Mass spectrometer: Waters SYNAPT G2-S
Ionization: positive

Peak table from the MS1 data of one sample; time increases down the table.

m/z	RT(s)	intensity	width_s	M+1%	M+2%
750.5232	740	2.7e2	40	-	-
308.1876	745	1.1e3	52	-	-
236.1503	745	4.9e2	37	-	-
152.0709	745	3.3e2	32	-	-
130.0498	749	1.4e3	17	-	-
127.0390	749	1.2e3	17	-	-
299.0201	749	7.9e2	28	-	-
210.1562	749	7.2e2	60	-	-
119.0885	749	5.6e2	65	-	-
265.0324	749	4.8e2	44	-	-
446.1345	749	4.3e2	77	-	-
254.1400	749	4.2e2	98	-	-
154.0865	749	3.8e2	223	-	-
164.0925	749	3.6e2	85	-	-
206.1393	749	3.5e2	25	-	-
351.0978	749	3.5e2	90	-	-
181.1334	749	3.5e2	121	-	-
722.5123	752	6.7e2	60	-	-
328.6922	752	5.9e2	20	-	-
371.3254	752	5.0e2	238	-	-
221.0847	752	4.9e2	146	-	-
219.1866	752	4.8e2	53	-	-
325.2106	752	4.3e2	64	-	-
451.3593	752	3.2e2	50	-	-
224.1284	757	9.7e2	190	-	-
601.3313	757	9.0e2	40	39	-
241.2358	757	7.9e2	137	-	-
283.1749	757	4.9e2	105	-	-
327.0778	757	4.3e2	105	-	-
303.1722	757	4.0e2	45	-	-
176.1284	757	3.8e2	85	-	-
253.1435	757	3.7e2	28	-	-
418.0412	757	3.5e2	40	-	-
238.1780	757	3.4e2	40	-	-
225.1963	757	3.1e2	113	-	-
430.2437	757	2.5e2	15	-	-
207.0327	761	8.8e2	134	-	-
407.3354	761	5.0e2	158	-	-
663.4468	765	1.0e3	40	-	-
200.1282	765	7.3e2	90	-	-
416.0345	765	6.2e2	60	-	-
195.1574	765	5.7e2	126	-	-
359.1188	765	4.6e2	20	-	-
346.3058	765	4.4e2	35	-	-
196.8789	765	4.1e2	88	-	-
187.1446	765	4.1e2	138	-	-
179.1185	765	3.3e2	25	-	-
170.1287	765	3.3e2	37	-	-
285.3357	765	2.4e2	21	-	-
250.0934	769	7.9e2	15	-	-
280.1908	769	5.4e2	105	-	-
111.0919	769	5.3e2	234	-	-
457.2702	769	5.2e2	211	-	-
354.2836	769	3.4e2	50	-	-
240.1593	769	3.0e2	28	-	-
409.0624	769	2.6e2	28	-	-
191.1414	769	2.5e2	48	-	-
166.0627	774	1.3e3	12	-	-
158.9513	774	8.7e2	28	-	-
233.9550	774	8.5e2	226	-	-
375.0980	774	8.3e2	186	-	-
309.2195	774	6.7e2	48	-	-
210.0886	774	6.7e2	28	-	-
307.2019	774	6.4e2	73	-	-
178.1440	774	5.6e2	81	-	-
122.9568	774	4.8e2	198	-	-
383.0666	774	4.4e2	28	-	-
419.0402	774	3.5e2	48	-	-
375.0944	777	8.3e2	48	-	-
343.0162	777	6.1e2	93	-	-
244.0395	777	5.8e2	20	-	-
401.2421	777	5.7e2	57	-	-
800.2418	777	3.6e2	28	-	-
151.0966	777	2.8e2	23	-	-
459.4729	777	2.7e2	28	-	-
188.0036	777	2.3e2	33	-	-
163.9880	781	4.7e2	105	-	-
231.2513	781	3.9e2	73	-	-
614.1815	781	3.6e2	25	-	-
112.8961	781	3.6e2	121	-	-
459.2787	781	3.0e2	45	-	-
176.8751	785	5.5e2	121	-	-
199.1811	785	5.4e2	186	-	-
153.0911	785	3.9e2	85	-	-
224.1647	785	3.5e2	41	-	-
308.2329	785	3.4e2	37	-	-
296.1733	789	7.9e2	28	-	-
170.0961	789	5.6e2	23	-	-
214.2533	789	4.3e2	93	-	-
236.9289	789	4.3e2	40	-	-
130.0868	789	3.1e2	48	-	-
137.0460	789	2.1e2	23	-	-
170.1363	794	6.5e2	52	-	-
721.4950	794	6.4e2	40	-	-
354.2839	794	4.6e2	36	-	-
538.1646	794	3.5e2	72	-	-
209.1993	794	3.1e2	28	-	-
225.1470	794	2.7e2	73	-	-
613.1769	797	7.1e2	100	-	-
195.0140	797	6.6e2	186	-	-
401.2342	797	5.7e2	93	-	-
402.0680	797	5.6e2	61	-	-
144.1021	797	5.5e2	28	-	-
311.2035	797	5.1e2	52	-	-
178.0040	797	4.8e2	73	-	-
285.0020	797	4.6e2	96	63	-
182.0817	797	4.2e2	145	-	-
281.1870	797	3.8e2	60	-	-
212.8506	797	3.5e2	73	-	-
764.2013	797	3.5e2	36	-	-
269.2674	797	3.2e2	45	-	-
801.2515	797	2.7e2	57	-	-
173.9887	802	1.1e3	205	-	-
127.0731	802	7.8e2	110	-	-
120.9821	802	3.9e2	121	-	-
486.5031	802	3.7e2	33	-	-
139.1234	802	3.2e2	45	-	-
306.3063	802	3.0e2	56	-	-
663.4526	805	1.1e3	78	-	-
209.1754	805	8.3e2	23	-	-
144.9824	805	8.0e2	218	-	-
219.0526	805	6.7e2	56	-	-
340.1985	805	4.6e2	15	-	-
235.9132	805	3.9e2	165	-	-
208.1325	805	3.4e2	60	-	-
118.0660	805	3.2e2	20	-	-
273.1663	805	2.9e2	40	-	-
228.2318	805	2.8e2	28	-	-
240.2662	809	6.1e2	93	-	-
283.0120	809	5.4e2	218	-	-
506.3145	809	4.5e2	133	-	-
178.1230	809	4.4e2	106	-	-
210.1861	809	3.6e2	25	-	-
163.1136	809	2.8e2	33	-	-
151.0970	814	3.1e2	32	-	-
296.1700	817	1.1e3	189	-	-
252.1714	817	8.3e2	49	-	-
206.0355	817	8.1e2	149	-	-
238.1805	817	5.5e2	174	-	-
120.1021	817	4.5e2	52	-	-
363.3099	817	4.5e2	45	-	-
168.0475	817	4.0e2	170	-	-
477.2980	817	3.4e2	105	-	-
356.0719	822	6.4e2	25	-	-
251.0466	822	4.3e2	65	-	-
191.0190	822	4.2e2	33	-	-
452.9750	822	2.7e2	25	-	-
400.0361	825	5.9e2	76	-	-
710.2041	825	4.9e2	174	-	-
399.2507	825	4.7e2	53	-	-
752.2323	825	3.9e2	52	-	-
141.9670	825	3.3e2	85	-	-
175.1328	825	2.7e2	20	-	-
343.2947	830	7.8e2	146	-	-
512.4142	830	5.4e2	136	-	-
182.9939	830	4.1e2	72	-	-
356.9909	830	4.1e2	116	-	-
614.1771	830	4.0e2	41	-	-
152.0707	830	2.8e2	56	-	-
212.9881	834	4.2e2	88	-	-
221.0849	834	4.1e2	20	-	-
164.0924	834	3.4e2	52	-	-
192.1221	834	3.1e2	48	-	-
441.2980	834	3.0e2	40	-	-
495.0248	834	2.8e2	28	-	-
194.1185	837	7.9e2	25	-	-
149.0956	837	3.3e2	41	-	-
216.9286	842	8.8e2	166	-	-
361.0249	842	5.0e2	100	-	-
309.1876	842	4.5e2	32	-	-
269.2658	842	4.0e2	35	-	-
187.1264	842	3.8e2	109	-	-
199.9726	842	3.4e2	65	-	-
321.9109	842	2.5e2	32	-	-
157.9615	845	9.4e2	181	-	-
376.9962	845	5.4e2	85	-	-
402.0751	845	5.4e2	76	-	-
328.2095	845	5.0e2	33	-	-
432.2791	845	4.0e2	40	-	-
224.1643	845	3.8e2	78	-	-
292.1908	845	3.4e2	125	-	-
122.0813	845	3.0e2	81	-	-
135.0801	845	2.9e2	68	-	-
298.0235	850	9.3e2	136	-	-
154.9829	850	7.8e2	201	-	-
346.3103	850	6.4e2	154	-	-
167.1156	850	2.5e2	36	-	-
252.1701	853	6.3e2	101	-	-
198.9180	853	5.8e2	141	-	-
206.1377	853	4.2e2	60	-	-
225.1598	853	3.3e2	72	-	-
125.0600	853	3.1e2	40	-	-
293.1711	853	2.8e2	52	-	-
158.1292	858	1.5e3	33	-	-
121.0397	858	1.0e3	149	-	-
132.1022	858	7.9e2	153	-	-
358.3044	858	6.2e2	61	-	-
115.0869	858	5.6e2	40	-	-
342.0142	858	5.5e2	28	-	-
223.0454	858	5.4e2	201	-	-
